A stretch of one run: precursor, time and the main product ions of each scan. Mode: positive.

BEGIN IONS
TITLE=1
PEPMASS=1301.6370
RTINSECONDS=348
573.2854 6
633.3072 38
634.3124 16
635.3149 4
651.3187 100
652.3217 40
653.3249 9
673.3004 5
674.3052 2
END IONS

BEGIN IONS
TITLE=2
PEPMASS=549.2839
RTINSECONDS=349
105.0419 1
145.0768 1
433.1990 2
434.2011 1
434.2410 2
435.2499 6
436.2506 2
447.2131 6
448.2184 2
448.2607 1
461.2283 1
462.2384 1
489.2545 1
517.2587 2
520.2432 2
521.2887 11
522.2905 4
523.2954 1
534.2610 1
546.4697 1
547.2688 7
549.2839 100
END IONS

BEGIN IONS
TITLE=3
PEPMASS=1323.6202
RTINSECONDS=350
651.3215 3
673.3005 100
674.3042 39
675.3097 11
END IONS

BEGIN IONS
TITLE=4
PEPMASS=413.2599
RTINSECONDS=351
105.0414 12
121.0743 5
145.0782 4
159.0949 6
161.1095 10
170.9847 5
171.0970 5
188.9948 16
201.1443 5
213.1481 4
301.1295 64
302.1297 12
308.2820 10
413.2593 100
END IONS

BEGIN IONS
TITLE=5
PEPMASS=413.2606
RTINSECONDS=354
95.0553 5
105.0413 39
106.0434 4
107.0552 3
119.0596 4
124.0489 13
133.0767 3
145.0758 4
159.0937 3
161.1094 8
170.9841 9
177.1478 3
188.1302 3
188.9965 24
287.1179 3
301.1293 55
302.1312 9
308.2806 5
320.2851 7
321.2889 3
384.3596 8
413.2606 100
END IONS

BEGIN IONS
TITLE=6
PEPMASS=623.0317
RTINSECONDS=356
289.9310 5
331.9449 8
351.9521 6
353.9460 4
393.9639 16
413.9704 11
415.9670 11
455.9820 15
457.9789 4
475.9901 18
477.9851 29
540.0040 85
541.0068 9
558.0152 26
594.3199 4
595.3254 5
605.3110 11
606.3149 5
623.0311 100
END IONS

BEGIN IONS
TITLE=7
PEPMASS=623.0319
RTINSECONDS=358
269.9240 4
289.9312 5
331.9441 10
351.9504 7
353.9482 4
393.9637 17
413.9710 12
415.9662 11
455.9825 16
457.9787 5
475.9895 18
477.9856 33
540.0042 83
541.0056 8
558.0155 25
605.3115 8
620.3332 4
623.0314 100
END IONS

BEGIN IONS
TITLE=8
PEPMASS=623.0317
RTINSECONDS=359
287.9351 4
289.9308 5
331.9438 11
351.9512 7
353.9458 4
393.9637 18
413.9708 12
415.9666 10
455.9830 14
457.9779 4
475.9892 19
477.9853 31
478.9832 4
540.0039 83
541.0063 9
558.0146 27
605.3129 8
606.3162 4
620.3302 9
621.3336 4
623.0314 100
END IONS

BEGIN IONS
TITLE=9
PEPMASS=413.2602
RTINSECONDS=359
95.0542 5
105.0413 14
109.0726 6
119.0591 10
123.0163 7
123.0951 4
135.0576 5
159.0980 7
180.0740 4
188.1232 6
188.9973 8
195.1003 4
208.1055 4
287.1150 6
292.2875 6
308.2849 15
315.1442 7
320.2847 8
384.3466 9
411.2000 5
411.2613 5
413.2603 100
END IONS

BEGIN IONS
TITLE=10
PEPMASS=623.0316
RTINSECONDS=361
289.9315 5
331.9430 9
351.9508 6
373.9568 4
393.9634 16
413.9701 12
415.9664 12
455.9816 13
457.9783 4
475.9897 17
477.9849 31
478.9846 4
540.0041 80
541.0074 9
558.0145 27
578.2859 5
620.3311 13
621.3349 5
623.0312 100
END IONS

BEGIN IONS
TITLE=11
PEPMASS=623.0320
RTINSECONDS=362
287.9351 4
289.9304 4
329.9479 4
331.9442 8
351.9507 6
353.9474 4
373.9570 4
393.9635 18
413.9708 11
415.9667 11
455.9830 17
457.9802 5
475.9895 19
477.9844 31
540.0041 82
541.0058 10
558.0154 28
578.2852 8
619.3287 6
620.3301 24
621.3340 7
623.0313 100
END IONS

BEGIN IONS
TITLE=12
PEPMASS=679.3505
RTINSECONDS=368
473.2290 8
531.2364 18
532.2407 7
533.2512 7
551.2643 13
563.3002 6
573.2849 100
574.2875 43
575.2982 19
576.3019 7
593.3115 39
594.3156 17
601.2816 13
602.2814 6
607.2916 10
619.2910 7
637.3039 6
661.3389 69
662.3417 31
663.3456 7
676.3950 10
679.3495 44
END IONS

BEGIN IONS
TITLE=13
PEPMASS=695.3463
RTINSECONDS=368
465.2246 13
503.2393 28
549.2491 10
563.2991 42
564.3052 18
565.2441 14
565.3033 13
580.3029 58
581.3088 47
589.2808 12
591.2945 16
607.2927 19
608.2999 12
635.2855 47
636.2903 15
653.2944 29
654.3021 17
677.3372 44
678.3385 17
693.1166 32
693.3740 12
695.3485 100
END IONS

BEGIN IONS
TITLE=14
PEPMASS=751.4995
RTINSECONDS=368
243.0683 2
311.2465 4
312.2510 2
495.2892 69
496.2927 20
497.2971 3
748.6183 1
749.6401 2
751.4994 100
END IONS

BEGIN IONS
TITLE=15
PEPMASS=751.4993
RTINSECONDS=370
311.2459 4
312.2523 2
495.2896 68
496.2930 19
497.2948 5
749.6552 1
751.4993 100
END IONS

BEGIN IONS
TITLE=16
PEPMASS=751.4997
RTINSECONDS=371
237.2055 2
311.2469 5
312.2514 2
467.2598 2
473.3051 2
495.2897 71
496.2924 20
497.2942 3
751.4994 100
END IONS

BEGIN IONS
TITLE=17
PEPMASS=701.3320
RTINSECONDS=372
223.0466 16
284.9974 12
299.0499 21
355.0599 39
356.0613 11
357.0564 10
359.0195 22
360.0176 6
371.0917 9
429.0826 9
537.2292 6
538.2285 7
555.2346 20
556.2361 8
597.2816 18
613.2776 9
615.2946 72
616.2975 30
617.3005 7
623.2610 7
641.2741 6
701.3307 100
END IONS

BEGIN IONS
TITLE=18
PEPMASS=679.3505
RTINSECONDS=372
465.2250 11
480.2484 14
503.2417 22
531.2374 19
551.2639 17
563.3006 43
564.3033 15
565.2433 14
573.2853 100
574.2883 43
575.2979 20
593.3122 40
594.3168 21
601.2809 13
607.2912 63
608.2946 24
622.3142 20
649.3026 56
650.3065 20
661.3400 58
662.3424 28
679.3504 37
END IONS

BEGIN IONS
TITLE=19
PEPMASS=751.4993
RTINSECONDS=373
237.2061 2
243.0686 2
311.2481 5
312.2501 2
473.3071 2
495.2895 73
496.2934 20
497.2952 4
749.5195 2
749.6257 2
751.4996 100
END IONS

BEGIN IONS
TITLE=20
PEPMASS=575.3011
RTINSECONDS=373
435.2485 4
447.2132 3
461.2310 3
506.2295 2
507.2729 10
508.2758 3
517.2568 3
533.2523 18
534.2577 10
535.2682 100
536.2710 30
537.2747 4
549.3203 5
575.2998 17
END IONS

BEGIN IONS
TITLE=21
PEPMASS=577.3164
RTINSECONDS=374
435.2486 3
447.2133 3
461.2293 2
506.2295 1
507.2730 7
508.2756 2
517.2573 1
533.2531 4
534.2592 3
535.2686 63
536.2717 25
537.2744 5
549.3207 3
575.3013 3
577.3165 100
END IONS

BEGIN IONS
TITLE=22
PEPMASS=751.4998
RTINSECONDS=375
311.2475 5
312.2524 2
467.2569 2
495.2896 71
496.2929 19
497.2938 3
748.6281 2
749.5159 3
749.6510 2
751.4987 100
END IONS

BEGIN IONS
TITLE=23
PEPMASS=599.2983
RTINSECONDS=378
107.0570 1
109.0737 1
121.0775 2
123.0914 2
159.0956 1
165.1053 2
185.1165 1
210.1292 1
484.2124 1
513.2577 3
539.2363 3
540.2522 1
557.2507 38
558.2535 17
559.2526 3
560.2548 1
597.4334 4
599.2987 100
END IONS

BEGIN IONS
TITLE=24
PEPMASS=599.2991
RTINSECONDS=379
105.0414 1
109.0737 1
151.0885 1
159.0571 1
165.1030 1
513.2566 3
539.2370 2
540.2377 1
557.2513 34
558.2543 15
559.2571 3
560.2629 1
597.4352 6
599.2980 100
END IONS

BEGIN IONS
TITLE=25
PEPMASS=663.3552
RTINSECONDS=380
517.2587 2
533.2523 3
534.2617 2
535.2689 28
536.2725 10
537.2785 2
575.3007 10
576.3061 5
577.3172 60
578.3204 25
579.3223 5
621.3081 12
622.3121 5
663.3557 100
END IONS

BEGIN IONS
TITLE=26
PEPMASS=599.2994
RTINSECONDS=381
105.0407 1
109.0744 1
513.2587 2
514.2662 1
529.2521 1
535.2723 1
539.2419 2
540.2380 1
557.2511 43
558.2523 17
559.2580 3
579.2747 1
579.7758 1
596.5739 1
597.4342 8
599.2980 100
END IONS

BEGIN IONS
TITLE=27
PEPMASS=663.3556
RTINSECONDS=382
517.2587 1
533.2527 3
534.2585 3
535.2688 28
536.2715 10
537.2744 2
575.3012 10
576.3062 4
577.3163 57
578.3197 24
579.3234 5
603.2947 1
621.3077 12
622.3101 5
663.3551 100
END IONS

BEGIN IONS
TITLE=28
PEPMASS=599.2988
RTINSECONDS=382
145.0802 1
159.0950 1
163.0920 1
483.2108 1
513.2578 2
539.2395 3
540.2408 1
557.2512 42
558.2531 18
559.2582 3
579.2786 2
579.7789 1
597.4329 5
599.2976 100
END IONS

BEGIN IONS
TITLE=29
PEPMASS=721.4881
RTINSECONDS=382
105.0414 1
283.2139 3
311.2502 2
441.1304 1
467.2567 10
468.2553 2
473.3094 2
495.2918 23
496.2924 8
497.2946 2
599.2875 1
692.3621 1
718.5148 1
718.6520 6
719.4298 2
719.6542 5
719.7284 1
721.4868 100
END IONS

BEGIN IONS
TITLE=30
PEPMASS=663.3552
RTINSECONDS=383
517.2563 2
533.2531 3
534.2586 3
535.2684 34
536.2716 13
537.2753 2
575.3009 11
576.3043 5
577.3165 66
578.3193 28
579.3230 5
621.3073 13
622.3099 5
663.3550 100
END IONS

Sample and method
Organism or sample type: Moorena bouillonii
MS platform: impact HD
Study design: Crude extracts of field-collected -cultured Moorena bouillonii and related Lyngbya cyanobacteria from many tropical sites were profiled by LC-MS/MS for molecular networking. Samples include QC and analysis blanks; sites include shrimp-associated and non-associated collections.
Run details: extract: dichloromethane-methanol (2:1); shrimp association: shrimp; material: cyanobacterial biomass; setting: American Samoa; latitude and longitude as deposited: 14.28 S, 170.72 W
Data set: Moorena bouillonii extracts
Repository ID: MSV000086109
